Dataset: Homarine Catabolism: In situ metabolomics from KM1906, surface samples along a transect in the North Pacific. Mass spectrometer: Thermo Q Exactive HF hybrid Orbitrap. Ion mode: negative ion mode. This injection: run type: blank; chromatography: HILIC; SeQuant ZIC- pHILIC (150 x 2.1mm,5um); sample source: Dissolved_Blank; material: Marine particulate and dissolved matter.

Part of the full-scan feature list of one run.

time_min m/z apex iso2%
14.23 314.889 1.2e5 -
14.23 340.931 9.8e4 -
14.23 274.897 8.3e4 -
14.23 99.019 4.9e4 -
14.23 113.035 4.4e4 -
14.24 288.950 1.9e5 -
14.24 236.912 1.8e5 -
14.24 210.972 1.2e5 -
14.24 258.894 6.9e4 -
14.24 108.019 6.5e4 -
14.24 366.927 6.4e4 -
14.24 94.029 6.2e4 -
14.24 137.940 5.0e4 -
14.26 192.910 7.0e4 -
14.27 224.906 1.5e5 -
14.29 260.874 2.4e5 -
14.29 272.922 1.2e5 -
14.30 356.889 1.1e5 -
14.30 380.823 8.8e4 -
14.32 271.925 1.0e5 -
14.32 95.951 6.7e4 -
14.34 148.051 2.3e5 -
14.34 120.056 2.3e5 -
14.34 121.051 1.9e5 -
14.34 131.035 1.8e5 -
14.34 186.078 1.4e5 -
14.34 172.062 1.1e5 -
14.34 253.914 1.0e5 -
14.34 338.855 8.9e4 -
14.34 144.056 8.8e4 -
14.34 120.937 7.4e4 -
14.34 330.892 7.3e4 -
14.35 189.078 1.0e5 -
14.37 576.757 8.9e4 -
14.38 96.909 3.0e5 -
14.38 105.045 2.6e5 -
14.38 212.235 2.3e5 -
14.38 79.956 2.0e5 -
14.38 374.899 1.7e5 -
14.38 96.941 9.1e4 -
14.40 212.240 2.2e5 -
14.40 218.905 2.0e5 -
14.40 218.944 1.9e5 -
14.40 97.010 1.4e5 -
14.40 492.879 1.4e5 -
14.40 176.933 1.3e5 -
14.40 227.043 1.3e5 -
14.40 232.883 9.5e4 -
14.40 156.926 8.3e4 -
14.41 195.927 2.1e5 -
14.41 176.916 1.8e5 -
14.41 254.894 1.3e5 -
14.41 124.051 1.2e5 -
14.41 232.874 1.0e5 -
14.41 254.856 7.2e4 -
14.43 184.991 8.9e4 -
14.44 196.931 2.9e5 -
14.44 71.013 9.0e4 -
14.46 65.997 1.4e5 -
14.46 434.826 1.3e5 -
14.46 330.842 1.2e5 -
14.46 458.804 7.3e4 -
14.48 215.083 7.6e4 -
14.49 96.909 3.1e5 -
14.49 148.051 3.0e5 -
14.49 136.051 3.0e5 -
14.49 134.035 2.4e5 -
14.49 130.040 2.3e5 -
14.49 82.029 2.2e5 -
14.49 99.019 1.2e5 -
14.49 147.067 1.0e5 -
14.49 78.966 8.0e4 -
14.49 114.019 7.6e4 -
14.51 456.809 2.4e5 -
14.51 97.009 2.1e5 -
14.51 152.917 1.4e5 -
14.51 175.937 1.1e5 -
14.52 452.877 1.3e5 -
14.54 230.997 2.6e5 -
14.54 358.841 2.0e5 -
14.54 171.067 1.8e5 -
14.54 133.051 1.7e5 -
14.54 107.024 1.6e5 -
14.54 177.078 1.2e5 -
14.54 272.922 1.1e5 -
14.54 102.055 9.6e4 -
14.54 254.911 8.6e4 -
14.54 149.008 8.2e4 -
14.54 192.910 8.0e4 -
14.54 274.897 7.4e4 -
14.55 236.912 1.7e5 -
14.55 271.925 1.4e5 -
14.55 330.892 1.1e5 -
14.55 253.914 7.6e4 -
14.55 117.018 7.0e4 -
14.55 63.961 5.9e4 -
14.55 120.937 5.9e4 -
14.57 158.934 3.0e5 -
14.57 224.906 1.1e5 -
14.57 100.039 5.4e4 -
14.58 212.240 1.0e5 -
14.58 93.017 6.6e4 -
14.58 146.097 4.6e4 -
14.60 314.889 8.2e4 -
14.60 230.013 6.4e4 -
14.60 135.035 5.9e4 -
14.60 143.070 5.0e4 -
14.60 154.965 4.4e4 -
14.62 95.975 8.3e4 -
14.62 258.894 7.1e4 -
14.63 212.017 1.2e5 -
14.63 165.019 5.1e4 -
14.65 61.001 2.8e5 -
14.66 235.953 2.3e5 -
14.69 212.133 1.2e5 -
14.69 233.924 9.4e4 -
14.69 235.121 8.8e4 -
14.71 86.024 1.5e5 -
14.71 170.027 5.5e4 -
14.73 75.008 2.0e5 -
14.73 212.017 1.3e5 -
14.73 84.019 6.8e4 -
14.73 87.019 6.1e4 -
14.74 292.892 1.3e5 -
14.76 131.035 3.0e5 -
14.76 157.051 2.8e5 -
14.76 105.045 2.7e5 -
14.76 134.035 2.6e5 -
14.76 163.062 2.6e5 -
14.76 148.051 2.6e5 -
14.76 118.040 2.4e5 -
14.76 136.051 2.4e5 -
14.76 130.040 2.2e5 -
14.76 121.051 2.1e5 -
14.76 123.055 1.8e5 -
14.76 122.035 1.8e5 -
14.76 150.066 1.6e5 -
14.76 107.024 1.6e5 -
14.76 177.078 1.3e5 -
14.76 146.072 8.9e4 -
14.76 146.035 7.9e4 -
14.76 237.124 7.9e4 -
14.76 160.051 7.5e4 -
14.76 116.024 7.2e4 -
14.76 215.082 7.1e4 -
14.76 161.046 5.7e4 -
14.77 92.024 3.1e5 -
14.77 120.056 3.0e5 -
14.77 171.067 2.6e5 -
14.77 174.954 2.1e5 -
14.77 186.078 1.8e5 -
14.77 133.051 1.6e5 -
14.77 175.062 1.6e5 -
14.77 90.009 1.6e5 -
14.77 162.067 1.5e5 -
14.77 95.024 1.5e5 -
14.77 93.008 1.4e5 -
14.77 189.078 1.2e5 -
14.77 119.024 1.2e5 -
14.77 147.067 1.1e5 -
14.77 144.056 1.1e5 -
14.77 198.078 8.8e4 -
14.77 414.876 8.4e4 -
14.77 96.008 7.2e4 -
14.77 166.061 6.5e4 -
14.77 190.073 5.9e4 -
14.77 297.917 5.6e4 -
14.77 123.019 5.5e4 -
14.77 124.001 5.5e4 -
14.79 77.968 8.3e4 -
14.79 61.036 7.2e4 -
14.79 71.013 7.2e4 -
14.79 249.970 6.2e4 -
14.80 336.899 2.6e5 -
14.80 135.944 2.2e5 -
14.80 108.019 1.2e5 -
14.80 111.019 9.6e4 -
14.80 189.040 8.9e4 -
14.80 149.046 7.5e4 -
14.80 115.003 5.6e4 -
14.82 310.902 2.0e5 -
14.82 61.998 2.0e5 -
14.82 155.946 1.3e5 -
14.82 313.931 1.2e5 -
14.82 436.858 9.4e4 -
14.82 112.998 7.1e4 -
14.82 243.992 7.0e4 -
14.84 66.009 1.8e5 -
14.84 110.035 1.4e5 -
14.84 121.040 1.2e5 -
14.84 280.903 5.9e4 -
14.85 68.013 2.7e5 -
14.85 234.932 1.5e5 -
14.85 137.940 8.4e4 -
14.85 376.891 4.7e4 -
14.87 81.045 2.0e5 -
14.87 82.040 1.8e5 -
14.87 111.055 1.6e5 -
14.87 97.040 1.1e5 -
14.88 89.023 8.5e4 -
